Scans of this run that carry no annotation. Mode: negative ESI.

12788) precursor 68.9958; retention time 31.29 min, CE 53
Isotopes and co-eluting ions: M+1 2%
67.6304/16,68.1779/20,69.0096/100

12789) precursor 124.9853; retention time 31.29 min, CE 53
61.9884/100,69.0225/3,91.9916/8,96.9612/7,99.9498/4

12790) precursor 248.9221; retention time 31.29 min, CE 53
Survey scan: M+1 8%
60.0136/36,61.9884/68,91.9889/46,99.9269/100,138.8495/40,172.1791/39,180.2019/50,226.2448/55

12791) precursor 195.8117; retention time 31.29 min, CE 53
61.9885/47,67.9391/37,91.9928/100,98.0653/31,105.0659/36,160.8433/97,185.9333/33

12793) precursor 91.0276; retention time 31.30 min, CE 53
52.4836/97,68.3362/100

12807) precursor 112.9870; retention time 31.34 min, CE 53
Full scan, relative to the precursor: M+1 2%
68.9959/100,112.9870/5

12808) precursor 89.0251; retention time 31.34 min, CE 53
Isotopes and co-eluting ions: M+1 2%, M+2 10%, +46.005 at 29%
56.6860/7,67.2971/10,71.8334/8,74.3045/8,86.4011/9,89.0251/100

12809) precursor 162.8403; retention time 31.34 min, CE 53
53.6966/2,55.2935/2,55.5565/2,57.5471/3,61.9269/3,61.9884/100,67.6829/3,69.1954/3,77.7450/3,162.8406/16

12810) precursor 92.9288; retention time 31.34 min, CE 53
51.9080/17,64.0068/26,65.0147/69,65.9988/27,92.9288/100

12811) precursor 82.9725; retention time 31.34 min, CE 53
57.0753/93,60.7649/100

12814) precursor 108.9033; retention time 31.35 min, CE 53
50.7824/83,56.8189/88,56.9618/100,59.7291/98,61.4621/96,71.5295/97

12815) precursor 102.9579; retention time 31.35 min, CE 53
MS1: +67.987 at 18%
58.9943/36,61.9885/100,65.9176/46,91.9932/55

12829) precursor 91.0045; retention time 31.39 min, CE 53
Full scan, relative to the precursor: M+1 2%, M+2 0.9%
76.3067/100

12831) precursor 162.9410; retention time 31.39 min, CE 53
50.6392/2,60.5662/3,61.9883/100,66.8573/2,67.1629/2,68.5349/3,73.3392/3,73.4864/2,149.9602/3

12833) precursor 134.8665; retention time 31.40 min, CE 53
59.8992/7,65.0146/19,91.9924/20,92.0264/36,134.8667/100

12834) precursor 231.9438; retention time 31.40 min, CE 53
61.9883/100,66.8912/5,69.9439/5,91.9908/16,99.9270/11

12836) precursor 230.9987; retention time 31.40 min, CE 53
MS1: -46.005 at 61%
68.9959/100,71.0489/12,83.0870/11,91.9909/27,94.9775/12,155.8064/13,227.9440/13

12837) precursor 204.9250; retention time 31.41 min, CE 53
53.2772/8,61.9884/100,63.6507/9,86.7304/8,87.8339/9,93.8612/9,154.6295/10

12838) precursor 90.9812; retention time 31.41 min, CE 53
53.1870/76,54.9576/78,66.2017/79,71.1160/89,72.0595/100,85.8167/91,88.7673/94

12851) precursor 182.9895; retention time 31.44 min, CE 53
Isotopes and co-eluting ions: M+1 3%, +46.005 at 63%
68.9959/100,112.9872/27

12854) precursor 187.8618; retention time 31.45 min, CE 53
50.0778/9,61.9884/100,141.8697/58,159.8801/35

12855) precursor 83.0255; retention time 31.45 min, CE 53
56.6771/8,61.5899/8,63.5323/9,74.2663/8,83.0257/100

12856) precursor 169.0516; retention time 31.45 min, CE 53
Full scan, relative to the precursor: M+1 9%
57.0345/58,83.0143/93,91.9897/71,169.0518/100

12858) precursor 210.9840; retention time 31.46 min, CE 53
57.5260/57,68.9959/100,70.8946/65,72.7818/74,82.0845/64,87.1905/78,119.3236/70

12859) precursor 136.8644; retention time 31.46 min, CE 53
91.9889/39,91.9938/46,99.9277/25,136.8642/100

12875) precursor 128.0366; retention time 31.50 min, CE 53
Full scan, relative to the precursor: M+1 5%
66.6140/13,71.4941/10,80.8272/11,94.1246/13,102.5341/12,103.9719/16,128.0370/100

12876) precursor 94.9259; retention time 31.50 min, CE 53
68.1024/27,91.1164/29,91.9925/31,94.9262/100

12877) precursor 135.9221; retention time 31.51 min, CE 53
56.1970/6,61.9884/100,73.8077/5,91.9918/8

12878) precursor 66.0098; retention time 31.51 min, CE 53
59.1089/1,66.0099/100

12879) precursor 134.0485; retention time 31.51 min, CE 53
52.1648/36,54.1352/35,60.3235/39,134.0497/100

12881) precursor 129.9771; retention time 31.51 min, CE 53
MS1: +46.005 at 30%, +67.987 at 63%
60.0061/9,61.9883/100,71.5737/11,91.9926/13

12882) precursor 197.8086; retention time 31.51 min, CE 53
61.9884/100,76.8020/26,84.6396/26,91.9901/41,142.4304/29,162.8408/64,170.3631/27

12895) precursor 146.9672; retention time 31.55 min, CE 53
61.9884/100

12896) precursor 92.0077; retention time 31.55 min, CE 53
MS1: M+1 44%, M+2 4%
51.4691/78,56.9011/100,68.4085/86,90.1928/88

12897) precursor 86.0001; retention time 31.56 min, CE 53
63.2304/5,67.5704/4,67.6190/5,84.0793/5,86.0002/100

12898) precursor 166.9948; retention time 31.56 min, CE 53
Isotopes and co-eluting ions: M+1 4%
50.9728/13,54.9178/15,68.9956/100,104.9270/15,111.9104/14,133.0103/16

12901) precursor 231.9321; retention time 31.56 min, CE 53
61.9884/100,90.8840/7,91.9891/7,99.9269/11,113.9149/7,150.9897/6

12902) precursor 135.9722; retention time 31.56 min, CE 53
52.5087/5,53.3112/5,54.5402/5,54.5768/6,60.4473/5,61.9883/100,64.9192/6,80.3592/5,80.4797/6,86.7288/6,135.9724/22

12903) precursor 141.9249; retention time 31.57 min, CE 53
61.9882/40,91.9933/38,99.9209/25,99.9270/100,109.9354/63,127.9738/34

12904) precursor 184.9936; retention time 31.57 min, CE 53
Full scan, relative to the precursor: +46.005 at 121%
68.9959/100,91.9894/20,109.8982/16,114.9916/23,117.9104/15

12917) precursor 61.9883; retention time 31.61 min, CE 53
61.9883/100

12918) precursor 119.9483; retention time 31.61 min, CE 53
61.9883/100

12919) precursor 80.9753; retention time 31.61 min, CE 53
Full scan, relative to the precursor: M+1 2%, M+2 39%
52.0524/99,59.3376/100

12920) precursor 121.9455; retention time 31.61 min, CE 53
61.9884/100,67.5244/3,91.9898/3,94.0304/3,100.5054/2,110.6633/2

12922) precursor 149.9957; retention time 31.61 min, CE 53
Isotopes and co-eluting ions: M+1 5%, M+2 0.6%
50.1246/31,51.9311/28,58.1776/39,73.6472/36,91.9917/100,98.0711/43

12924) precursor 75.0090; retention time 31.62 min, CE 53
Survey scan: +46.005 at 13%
66.3732/29,67.4857/29,75.0094/100

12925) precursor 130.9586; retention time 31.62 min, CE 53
50.9873/61,51.2243/69,65.2337/77,86.5369/79,91.9930/100,93.7308/67,111.4348/73

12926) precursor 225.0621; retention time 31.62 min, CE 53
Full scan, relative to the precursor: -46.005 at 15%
61.9883/73,76.9565/58,84.0201/57,91.9912/100,165.8491/78

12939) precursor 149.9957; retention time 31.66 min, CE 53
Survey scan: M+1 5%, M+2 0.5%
59.7780/16,76.4429/20,86.0507/17,94.5980/20,106.0059/68,114.3227/17,149.9957/100

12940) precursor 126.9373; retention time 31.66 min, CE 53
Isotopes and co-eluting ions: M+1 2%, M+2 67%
57.4978/7,60.2127/6,74.5244/7,82.9465/100,86.4842/9,91.9891/7,98.5090/8

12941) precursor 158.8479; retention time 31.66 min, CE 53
51.0625/61,51.9797/61,86.8659/79,91.9894/100

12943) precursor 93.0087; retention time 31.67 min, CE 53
64.0070/36,65.0149/66,65.9987/18,93.0106/100

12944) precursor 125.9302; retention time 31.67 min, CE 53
57.9020/32,83.9844/37,91.9924/70,125.9306/100

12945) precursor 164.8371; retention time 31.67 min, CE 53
61.9884/100,72.0690/34,91.9919/77,107.0118/32,164.8376/80

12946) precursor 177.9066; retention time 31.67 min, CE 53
51.0413/15,56.8922/14,61.9883/100,91.9928/55,174.1440/19

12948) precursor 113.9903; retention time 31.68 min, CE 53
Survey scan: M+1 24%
52.6113/26,57.0297/27,60.2503/27,68.9958/100,69.9993/68,71.5485/28,73.3998/37,80.3222/29,95.1749/33

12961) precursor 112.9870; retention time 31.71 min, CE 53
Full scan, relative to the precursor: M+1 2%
68.9959/100,112.9870/4

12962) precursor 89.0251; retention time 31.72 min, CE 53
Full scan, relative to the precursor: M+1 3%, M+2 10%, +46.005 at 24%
50.2703/8,60.9931/10,86.7380/9,89.0253/100

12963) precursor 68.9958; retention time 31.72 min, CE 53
56.8869/100

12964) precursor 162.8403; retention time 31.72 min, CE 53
61.9884/100,91.9925/3,127.9091/3,162.8406/19

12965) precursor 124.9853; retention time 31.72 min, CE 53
53.5496/3,61.9884/100,66.3608/3,91.9911/9,96.9611/10,101.6250/3

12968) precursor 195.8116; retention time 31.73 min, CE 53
85.1097/35,91.9876/46,91.9926/75,144.1921/41,160.8437/100

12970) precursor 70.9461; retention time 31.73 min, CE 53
53.0032/100,55.5216/68,59.1799/76,67.0927/81

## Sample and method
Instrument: Thermo Q Exactive Orbitrap
Study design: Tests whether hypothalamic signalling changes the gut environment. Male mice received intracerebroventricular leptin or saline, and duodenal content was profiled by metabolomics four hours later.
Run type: pooled QC
Sample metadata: material: Duodenum; sample source: Quality Control; chromatography: HILIC; Merck SeQuant ZIC-HILIC (150 x 2.1 mm, 5 µm); treatment group: Quality Control
Dataset: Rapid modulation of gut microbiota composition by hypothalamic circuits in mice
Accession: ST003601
